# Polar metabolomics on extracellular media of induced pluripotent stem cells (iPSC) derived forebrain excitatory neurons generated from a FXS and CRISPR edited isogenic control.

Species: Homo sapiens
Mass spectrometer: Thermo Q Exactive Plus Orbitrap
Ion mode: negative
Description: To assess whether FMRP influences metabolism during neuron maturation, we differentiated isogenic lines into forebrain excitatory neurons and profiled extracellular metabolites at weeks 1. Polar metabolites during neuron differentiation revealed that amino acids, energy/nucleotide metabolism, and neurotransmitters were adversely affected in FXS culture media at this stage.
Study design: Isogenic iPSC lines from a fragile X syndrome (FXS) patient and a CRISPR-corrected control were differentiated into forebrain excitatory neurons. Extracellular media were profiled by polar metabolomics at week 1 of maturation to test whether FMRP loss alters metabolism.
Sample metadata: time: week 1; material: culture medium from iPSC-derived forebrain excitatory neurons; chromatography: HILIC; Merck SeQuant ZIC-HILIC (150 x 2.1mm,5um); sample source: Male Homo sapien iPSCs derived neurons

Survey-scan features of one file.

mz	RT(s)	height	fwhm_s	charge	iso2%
134.046	31	4.5e5	20	-	-
107.035	39	7.2e6	93	-	-
91.029	39	2.0e6	66	-	-
148.051	39	1.3e6	179	-	-
82.028	40	1.4e6	61	-	-
82.040	40	9.1e5	100	-	-
81.044	40	8.1e5	108	-	-
166.053	43	1.4e6	17	-	-
106.040	53	1.3e7	9	-	-
90.008	53	8.5e5	147	-	-
134.046	59	4.1e5	23	-	-
146.071	63	5.4e5	92	-	-
106.040	65	1.5e7	13	-	-
136.051	65	1.1e6	128	-	-
123.055	65	8.8e5	35	1	-
106.040	71	1.2e7	9	-	-
134.046	78	3.5e5	15	-	-
106.040	84	1.6e7	19	-	-
83.024	84	3.5e6	29	-	-
121.051	84	1.3e6	51	-	-
134.035	84	1.2e6	6	-	-
82.028	84	1.2e6	51	-	-
123.055	84	8.3e5	32	-	-
94.979	84	7.2e5	6	-	-
117.020	84	3.0e5	6	-	-
116.927	87	4.6e5	41	-	-
94.979	94	7.2e5	6	-	-
94.979	100	7.5e5	13	-	-
134.035	107	1.1e6	7	-	-
83.024	108	3.0e6	28	-	-
166.053	108	1.3e6	6	-	-
121.051	108	1.3e6	16	-	-
76.003	108	3.1e5	15	-	-
311.169	113	6.6e5	11	1	5
265.148	114	1.8e6	9	1	5
297.153	114	9.1e5	9	1	1
91.029	116	1.7e6	20	-	-
121.051	116	1.4e6	44	-	-
134.035	116	1.2e6	147	-	-
147.067	116	7.3e5	36	-	-
248.080	119	7.1e5	11	2	-
374.245	120	1.1e6	9	1	3
227.201	120	5.6e5	11	1	-
236.096	121	8.9e5	7	1	6
199.170	123	1.1e6	10	1	-
83.024	124	2.7e6	4	-	-
552.113	124	3.1e5	17	-	-
468.025	125	4.3e5	7	-	-
420.068	125	3.4e5	14	-	-
106.040	126	1.5e7	23	-	-
134.046	126	3.5e6	11	1	-
118.040	126	1.6e6	13	-	-
130.040	126	1.6e6	72	-	-
91.029	126	1.4e6	7	-	-
120.056	126	1.3e6	13	-	-
174.980	126	1.1e6	10	-	-
105.045	126	1.0e6	14	-	-
87.041	126	3.3e5	7	-	-
499.110	126	7.0e5	4	-	-
500.118	126	6.6e5	7	1	-
937.267	127	1.9e7	10	1	13
107.035	127	4.4e6	6	-	-
87.044	127	1.3e6	6	-	-
117.033	127	1.1e6	10	-	-
78.958	127	8.7e5	10	-	-
104.143	127	8.0e5	10	-	-
467.806	127	6.5e5	5	-	-
171.138	127	3.9e5	14	-	-
468.129	127	4.9e8	10	1	4
468.453	127	6.4e5	6	1	-
467.813	127	4.7e5	7	-	-
233.561	129	6.5e5	9	-	-
467.796	129	4.0e5	7	-	-
78.955	129	3.4e5	10	-	-
83.024	130	3.2e6	47	-	-
109.040	130	2.6e6	6	1	-
157.122	130	2.1e6	10	1	-
468.223	130	4.1e5	12	-	-
143.107	131	4.8e6	4	-	-
204.089	133	2.0e6	67	-	-
143.107	134	1.3e7	7	1	-
87.044	134	1.7e6	13	-	-
76.003	136	3.3e5	19	-	-
568.055	136	4.0e5	17	-	-
105.045	137	1.2e6	6	-	-
163.075	137	2.8e5	9	-	-
234.113	137	8.2e5	8	1	-
120.056	138	1.4e6	60	-	-
136.050	138	1.0e6	9	-	-
123.055	138	8.0e5	199	-	-
109.039	141	2.8e6	14	-	-
80.964	141	4.4e5	14	-	-
106.040	143	1.2e7	7	-	-
129.091	143	1.8e6	9	1	-
118.040	143	1.4e6	16	1	-
105.045	143	1.2e6	52	-	-
200.129	143	3.2e5	9	-	-
307.134	143	3.8e6	7	1	5
867.225	144	7.1e5	7	1	-
398.087	144	2.5e7	7	1	2
